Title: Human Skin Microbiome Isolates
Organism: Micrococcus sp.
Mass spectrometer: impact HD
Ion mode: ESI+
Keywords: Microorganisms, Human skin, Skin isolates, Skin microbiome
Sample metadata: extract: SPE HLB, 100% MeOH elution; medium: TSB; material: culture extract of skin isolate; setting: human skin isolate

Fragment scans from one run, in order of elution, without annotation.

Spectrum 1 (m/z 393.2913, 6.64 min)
211.055:5 279.149:3 281.158:6 374.182:4 391.189:9 391.275:16 391.313:4 393.291:100

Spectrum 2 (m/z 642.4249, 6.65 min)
89.030:1 120.939:2 133.061:2 144.050:1 177.092:2 183.048:1 188.086:2 197.060:1 224.071:1 252.071:1 255.218:4 270.085:4 271.066:2 283.251:12 284.258:3 311.286:5 312.285:2 369.178:1 382.215:2 463.225:1 523.472:4 524.469:1 545.447:3 639.442:1 640.321:1 640.589:12 640.910:1 642.425:100

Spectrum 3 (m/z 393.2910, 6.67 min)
282.157:2 391.191:4 391.273:15 393.290:100

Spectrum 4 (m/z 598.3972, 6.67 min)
71.053:1 85.068:1 133.062:2 144.053:2 166.069:1 177.092:2 188.086:1 212.071:1 220.044:1 240.072:2 252.072:2 253.053:1 273.100:1 284.249:1 287.137:1 312.320:1 393.296:1 443.306:1 558.289:1 595.378:1 596.429:1 596.592:3 598.397:100

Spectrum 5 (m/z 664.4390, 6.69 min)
136.036:3 283.251:13 311.286:18 355.239:3 391.281:3 393.290:4 437.195:2 495.271:3 495.435:21 496.442:6 523.467:7 524.468:3 551.319:4 607.389:3 661.453:5 662.464:13 664.440:100

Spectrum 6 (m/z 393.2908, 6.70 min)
149.000:15 207.084:2 281.158:3 335.123:3 359.161:3 374.189:4 391.195:4 391.276:27 393.291:100

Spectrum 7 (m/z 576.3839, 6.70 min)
89.030:2 133.061:1 351.163:1 377.204:1 573.440:1 576.383:100

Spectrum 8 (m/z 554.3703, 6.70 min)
95.055:2 133.061:2 177.091:1 195.067:1 211.128:1 223.044:1 225.025:1 229.138:2 284.265:1 296.319:1 298.264:1 326.192:1 355.064:3 360.182:1 543.781:2 544.281:1 551.505:5 551.629:5 552.280:11 552.361:1 552.513:3 552.643:3 552.780:6 554.370:100

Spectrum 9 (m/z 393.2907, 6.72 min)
134.074:5 149.001:100 150.001:5 177.069:7 374.187:16 391.188:8 391.276:57 393.291:94

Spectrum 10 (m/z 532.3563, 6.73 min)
133.062:2 417.245:2 495.298:3 529.415:1 530.347:2 532.355:100

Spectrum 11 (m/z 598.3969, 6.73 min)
166.068:4 194.060:3 197.066:2 212.075:3 220.045:2 221.027:8 222.039:2 223.047:4 237.093:3 238.055:5 239.037:3 240.072:12 241.051:3 241.080:3 252.073:3 255.220:2 311.283:3 352.202:3 391.282:3 557.270:4 558.270:2 596.599:9 598.398:100

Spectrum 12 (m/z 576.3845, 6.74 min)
144.054:3 166.068:1 177.094:1 181.062:1 405.294:1 573.403:2 574.455:1 574.495:1 576.385:100

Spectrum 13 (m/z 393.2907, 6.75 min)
109.073:7 149.001:100 235.109:5 333.158:6 374.183:6 391.185:14 391.275:38 393.290:76

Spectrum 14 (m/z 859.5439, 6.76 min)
194.986:1 400.358:2 401.360:1 856.580:1 859.544:100

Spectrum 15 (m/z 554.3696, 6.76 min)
171.042:5 200.120:3 211.060:5 211.128:4 229.136:4 283.253:8 296.322:4 355.071:4 543.777:11 544.279:10 544.779:3 551.391:3 551.499:9 551.637:8 552.279:50 552.504:10 552.631:6 552.780:39 554.369:100

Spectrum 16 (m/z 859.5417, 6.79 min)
89.029:1 133.062:1 194.988:1 400.350:3 401.354:2 437.184:1 697.490:1 731.414:1 739.456:1 856.586:1 857.590:1 859.544:100

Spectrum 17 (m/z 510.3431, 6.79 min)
171.041:16 177.096:3 256.250:10 283.251:11 311.284:4 507.365:4 507.404:4 510.341:100

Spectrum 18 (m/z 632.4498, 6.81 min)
240.076:1 503.301:1 508.396:1 509.391:1 520.320:9 521.323:4 522.342:4 523.340:3 534.338:2 629.440:1 630.435:2 632.450:100

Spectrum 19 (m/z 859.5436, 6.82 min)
89.030:1 194.985:1 632.465:1 633.453:1 857.187:2 859.542:100

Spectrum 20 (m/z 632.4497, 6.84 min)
123.018:1 223.045:1 358.056:1 404.201:1 407.303:1 408.185:1 503.290:1 504.305:1 505.314:1 508.392:2 509.396:1 520.322:8 521.323:3 522.334:5 523.338:1 534.338:1 535.349:1 629.520:1 630.438:1 632.449:100

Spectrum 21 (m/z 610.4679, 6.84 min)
149.036:15 163.054:8 166.064:29 169.029:7 178.066:11 179.049:6 181.030:13 194.063:31 195.047:15 206.064:29 207.046:11 212.074:37 220.044:32 221.030:34 222.060:14 223.047:8 224.077:31 238.055:26 239.041:13 240.071:100 241.057:16 252.072:48 253.069:11 255.218:14 283.252:9 350.187:11 351.172:7 364.203:7

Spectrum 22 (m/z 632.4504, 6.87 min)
184.868:1 408.193:1 410.210:1 476.335:1 503.289:1 508.389:2 509.389:1 520.321:11 521.323:4 522.336:5 523.341:2 534.336:1 629.408:1 629.450:1 630.435:1 632.449:100

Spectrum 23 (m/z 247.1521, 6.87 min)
107.031:11 124.061:100 125.062:5 148.063:28 154.052:5 165.093:11

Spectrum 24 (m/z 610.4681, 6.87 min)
149.037:22 151.051:9 161.040:8 166.065:32 178.033:6 178.066:14 179.014:9 181.033:7 192.048:8 194.063:35 206.064:25 207.047:6 212.075:34 220.043:37 221.028:51 222.061:12 223.038:7 224.074:14 234.062:8 235.045:8 238.056:36 239.041:17 240.071:100 241.057:8 252.072:39 253.057:9 255.217:9 350.190:8

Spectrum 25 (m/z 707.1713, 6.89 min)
167.034:1 194.984:9 223.047:3 224.049:2 225.043:2 284.997:1 285.999:2 299.051:3 300.054:3 301.049:3 302.046:1 355.062:6 356.061:3 357.060:7 358.060:1 359.017:3 360.019:2 361.020:3 371.092:2 373.088:2 431.081:2 510.464:1 537.485:6 538.492:2 646.466:4 647.472:2 704.498:2 707.171:100

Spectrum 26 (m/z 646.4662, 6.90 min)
120.939:1 194.982:1 391.273:1 404.194:1 422.207:1 517.314:1 523.474:1 534.339:10 535.341:2 536.348:2 644.456:1 646.466:100

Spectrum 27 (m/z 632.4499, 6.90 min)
408.187:2 410.209:1 477.338:1 503.297:1 520.323:12 521.321:4 522.332:6 523.341:1 534.345:2 629.391:1 630.435:1 632.450:100

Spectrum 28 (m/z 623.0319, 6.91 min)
125.966:4 178.066:7 206.063:10 224.075:11 252.072:30 289.932:8 290.915:5 291.926:5 329.948:5 331.944:11 351.951:9 353.948:4 393.964:24 395.960:5 413.970:14 415.967:13 455.983:19 457.978:7 475.990:23 477.986:39 540.004:100 541.009:11 558.015:34 623.032:100

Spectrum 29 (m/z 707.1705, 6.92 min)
167.035:1 194.984:8 223.048:2 224.052:1 225.027:2 284.998:1 286.995:1 299.051:4 300.053:2 301.046:2 302.051:1 355.060:3 356.061:4 357.061:7 358.061:2 359.021:3 360.023:2 361.016:3 372.097:1 430.085:1 431.079:2 537.487:5 538.490:2 646.470:7 647.470:2 648.490:1 705.454:1 707.170:100

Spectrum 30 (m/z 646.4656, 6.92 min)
194.985:1 422.211:1 517.309:1 534.337:10 535.342:3 536.349:1 644.451:1 646.466:100

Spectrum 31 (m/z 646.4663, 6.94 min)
194.985:1 404.204:1 422.209:1 517.309:1 523.473:1 534.338:9 535.343:3 536.349:1 646.466:100

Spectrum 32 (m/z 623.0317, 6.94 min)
178.066:10 181.030:5 206.063:15 224.076:16 234.061:7 235.044:4 252.073:41 253.060:6 289.932:7 331.944:12 351.952:7 353.946:4 393.963:21 413.970:10 415.967:12 455.983:16 457.979:5 475.990:19 477.986:34 540.004:96 541.005:10 558.014:33 623.032:100

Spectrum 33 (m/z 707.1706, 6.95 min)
194.984:22 223.047:4 224.051:3 286.996:2 299.052:5 300.053:2 301.052:3 355.064:7 356.061:3 357.058:7 358.061:4 360.024:4 361.022:4 495.264:3 510.463:3 534.335:2 537.486:11 538.489:4 551.327:2 607.384:4 646.464:23 647.470:10 648.475:2 663.457:2 704.449:4 705.463:2 705.497:2 707.169:100

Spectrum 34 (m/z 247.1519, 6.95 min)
83.029:8 107.033:10 124.061:100 148.065:24 165.092:12

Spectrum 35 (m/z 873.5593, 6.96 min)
194.986:1 480.226:1 646.467:3 647.464:2 703.445:1 873.558:100

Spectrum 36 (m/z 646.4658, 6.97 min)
194.984:1 404.198:1 422.210:1 517.313:1 534.338:10 535.341:3 536.344:1 646.466:100

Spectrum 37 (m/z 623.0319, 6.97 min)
163.054:4 178.067:11 181.031:5 206.065:17 207.048:6 224.075:18 234.061:10 235.045:6 252.072:43 253.058:9 289.932:6 290.917:4 331.945:10 351.952:6 364.203:5 373.958:4 393.965:18 413.971:13 415.967:13 455.984:17 457.977:6 475.990:19 477.986:36 540.004:91 541.008:10 558.015:29 623.032:100

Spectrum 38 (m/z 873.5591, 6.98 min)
194.986:1 646.464:4 647.474:1 648.475:1 871.556:1 873.559:100

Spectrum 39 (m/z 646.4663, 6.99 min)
404.198:1 422.214:1 517.314:1 534.339:9 535.341:3 536.345:1 646.466:100

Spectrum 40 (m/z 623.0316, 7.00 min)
178.066:8 181.030:6 206.063:14 224.075:15 234.061:7 235.045:6 252.072:33 253.058:9 289.931:8 290.915:5 331.944:11 351.953:9 353.946:4 364.204:5 393.963:22 413.970:15 415.966:15 455.983:20 457.978:5 475.989:23 477.985:37 478.986:4 540.004:99 541.006:11 558.015:29 623.031:100

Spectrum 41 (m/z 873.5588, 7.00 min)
194.985:2 374.256:1 631.324:1 646.468:3 647.467:2 648.475:1 703.449:1 704.461:1 725.438:1 871.583:1 873.559:100

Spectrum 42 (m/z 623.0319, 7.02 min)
125.966:4 178.066:6 181.030:4 206.064:12 224.075:12 234.060:6 252.072:23 253.057:6 269.925:5 287.937:4 289.931:5 291.928:5 331.944:12 333.940:4 351.951:8 353.946:5 393.963:24 413.971:14 415.966:14 455.983:19 457.980:5 475.990:22 477.986:35 540.004:100 541.007:10 558.015:33 623.032:91

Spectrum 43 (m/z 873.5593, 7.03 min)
194.985:5 481.204:1 646.461:5 647.471:2 703.450:1 753.479:1 873.559:100

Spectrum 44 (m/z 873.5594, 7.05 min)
194.984:7 198.954:2 239.079:1 323.142:1 509.460:1 646.468:4 704.453:2 725.427:1 873.561:100

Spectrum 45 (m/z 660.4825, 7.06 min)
312.246:3 383.141:5 439.199:17 440.205:4 495.263:45 496.267:7 497.260:2 534.342:2 548.356:5 551.325:30 552.337:9 553.331:2 607.390:18 608.394:3 657.361:2 658.413:2 658.460:2 660.481:100

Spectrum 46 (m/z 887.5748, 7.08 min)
388.274:1 725.519:1 887.574:100

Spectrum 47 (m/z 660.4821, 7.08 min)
383.131:4 439.197:10 440.197:3 495.262:41 496.269:9 534.339:2 548.358:4 551.326:26 552.329:7 607.390:10 608.395:2 657.367:2 658.472:2 660.482:100

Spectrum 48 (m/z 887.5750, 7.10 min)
887.575:100

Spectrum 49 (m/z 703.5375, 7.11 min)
81.039:8 83.054:6 84.998:11 95.056:12 96.999:8 97.071:10 109.000:15 109.073:15 111.089:15 123.091:17 125.107:10 127.013:22 137.108:13 145.026:42 151.126:11 194.984:47 207.193:20 225.205:25 226.208:6 243.217:10 299.247:19 300.252:7 369.255:100 370.259:26 387.268:30 388.270:11 509.451:8 551.323:6

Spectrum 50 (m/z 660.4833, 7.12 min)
194.986:3 383.134:4 439.200:14 440.207:3 495.263:50 496.265:8 534.343:3 548.350:4 551.328:23 552.330:7 607.390:13 608.386:4 660.482:100

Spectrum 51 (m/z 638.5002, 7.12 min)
71.051:5 163.053:10 178.065:29 179.070:6 181.030:16 206.064:30 207.048:18 209.062:8 224.074:50 234.063:19 235.045:19 238.063:6 252.073:100 253.074:19 254.060:7 254.092:6 255.222:17 283.253:54 284.251:12 311.281:17 312.288:5 364.203:15 365.206:8 467.403:8 523.472:6 635.400:6 635.452:20 636.439:7
